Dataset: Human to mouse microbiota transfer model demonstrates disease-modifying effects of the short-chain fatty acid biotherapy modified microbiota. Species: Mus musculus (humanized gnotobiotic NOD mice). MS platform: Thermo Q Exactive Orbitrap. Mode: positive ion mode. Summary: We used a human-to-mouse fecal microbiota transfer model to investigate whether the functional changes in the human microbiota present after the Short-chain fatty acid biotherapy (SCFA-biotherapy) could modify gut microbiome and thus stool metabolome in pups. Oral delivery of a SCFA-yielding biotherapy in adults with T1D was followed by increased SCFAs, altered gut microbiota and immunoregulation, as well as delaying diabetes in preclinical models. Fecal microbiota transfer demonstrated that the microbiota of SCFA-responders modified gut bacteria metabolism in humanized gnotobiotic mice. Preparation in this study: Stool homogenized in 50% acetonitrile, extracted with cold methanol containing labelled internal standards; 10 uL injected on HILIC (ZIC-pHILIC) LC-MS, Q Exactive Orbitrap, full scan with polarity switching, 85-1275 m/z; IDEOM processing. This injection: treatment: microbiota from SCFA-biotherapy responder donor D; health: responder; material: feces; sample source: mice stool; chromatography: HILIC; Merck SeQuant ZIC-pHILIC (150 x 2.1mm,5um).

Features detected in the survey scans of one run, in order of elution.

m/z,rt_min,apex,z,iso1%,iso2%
211.108,8.75,3.0e6,-,-,-
435.236,8.75,2.0e6,-,-,-
196.109,8.75,1.9e6,-,-,-
197.129,8.75,1.6e6,-,-,-
268.093,8.75,1.5e6,-,-,-
167.057,8.75,1.3e6,-,-,-
180.075,8.75,1.2e6,-,-,-
465.191,8.75,1.1e6,-,-,-
302.122,8.76,2.9e6,-,-,-
201.096,8.76,2.0e6,-,-,-
344.198,8.76,1.9e6,-,-,-
188.038,8.76,1.6e6,-,-,-
400.184,8.76,1.2e6,-,-,-
314.092,8.76,1.2e6,-,-,-
324.129,8.78,2.7e6,-,-,-
216.069,8.78,1.5e6,-,-,-
365.135,8.79,1.3e6,-,-,-
382.113,8.81,2.7e6,-,-,-
448.218,8.81,1.9e6,-,-,-
283.080,8.81,1.2e6,-,-,-
225.124,8.82,5.3e6,-,-,-
210.097,8.82,2.9e6,-,-,-
126.092,8.82,2.5e6,-,-,-
290.174,8.82,1.3e6,-,-,-
296.162,8.82,1.2e6,-,-,-
229.098,8.84,5.0e6,-,-,-
313.153,8.84,1.6e6,-,-,-
244.099,8.84,1.5e6,-,-,-
280.130,8.85,3.3e6,-,-,-
386.144,8.85,1.6e6,-,-,-
251.139,8.85,1.3e6,-,-,-
380.181,8.85,1.1e6,-,-,-
394.162,8.85,1.1e6,-,-,-
360.129,8.87,1.8e6,-,-,-
331.130,8.87,1.8e6,-,-,-
204.044,8.87,1.6e6,-,-,-
281.077,8.87,1.4e6,-,-,-
341.263,8.87,1.3e6,-,-,-
470.216,8.87,1.1e6,-,-,-
334.150,8.87,1.1e6,-,-,-
455.117,8.87,1.1e6,-,-,-
224.129,8.89,3.1e6,-,-,-
328.154,8.89,1.8e6,-,-,-
357.166,8.89,1.5e6,-,-,-
313.090,8.89,1.2e6,-,-,-
189.076,8.89,1.1e6,-,-,-
304.139,8.90,5.5e6,-,-,-
208.097,8.90,4.8e6,-,-,-
204.087,8.90,4.5e6,-,-,-
187.108,8.90,2.5e6,-,-,-
278.125,8.90,2.4e6,-,-,-
316.138,8.90,2.1e6,-,-,-
156.077,8.90,1.6e6,-,-,-
279.096,8.90,1.4e6,-,-,-
343.151,8.92,3.5e6,-,-,-
214.072,8.92,3.1e6,-,-,-
136.076,8.92,2.5e6,-,-,-
276.121,8.92,2.2e6,-,-,-
424.210,8.92,1.1e6,-,-,-
238.094,8.93,1.7e6,-,-,-
378.173,8.95,1.1e6,-,-,-
407.191,8.95,1.1e6,-,-,-
300.121,8.96,5.8e6,1,20,-
185.093,8.96,5.6e6,-,-,-
387.187,8.96,2.5e6,-,-,-
268.081,8.96,1.3e6,-,-,-
436.184,8.96,1.2e6,-,-,-
318.098,8.98,1.6e6,-,-,-
332.134,8.98,1.5e6,-,-,-
292.191,8.98,1.5e6,-,-,-
316.116,8.98,1.1e6,-,-,-
228.143,8.98,1.1e6,-,-,-
277.118,8.99,2.1e6,-,-,-
341.147,8.99,1.5e6,-,-,-
330.183,8.99,1.1e6,-,-,-
234.077,9.01,4.4e6,-,-,-
294.098,9.01,1.8e6,-,-,-
181.072,9.01,1.3e6,-,-,-
358.162,9.02,1.4e6,-,-,-
399.179,9.02,1.3e6,-,-,-
161.092,9.02,1.2e6,-,-,-
424.176,9.02,1.1e6,-,-,-
234.044,9.02,1.1e6,-,-,-
99.055,9.04,2.1e6,-,-,-
255.145,9.04,1.6e6,-,-,-
309.201,9.04,1.4e6,-,-,-
378.173,9.04,1.2e6,-,-,-
255.086,9.04,1.2e6,-,-,-
281.125,9.04,1.1e6,-,-,-
231.114,9.05,3.8e6,-,-,-
312.144,9.05,2.5e6,-,-,-
259.080,9.05,1.2e6,-,-,-
195.077,9.05,1.1e6,-,-,-
234.134,9.07,5.2e6,-,-,-
117.055,9.08,5.0e6,-,-,-
357.182,9.08,2.0e6,-,-,-
231.052,9.08,1.3e6,-,-,-
421.161,9.08,1.2e6,-,-,-
333.144,9.10,1.8e6,-,-,-
324.143,9.10,1.4e6,-,-,-
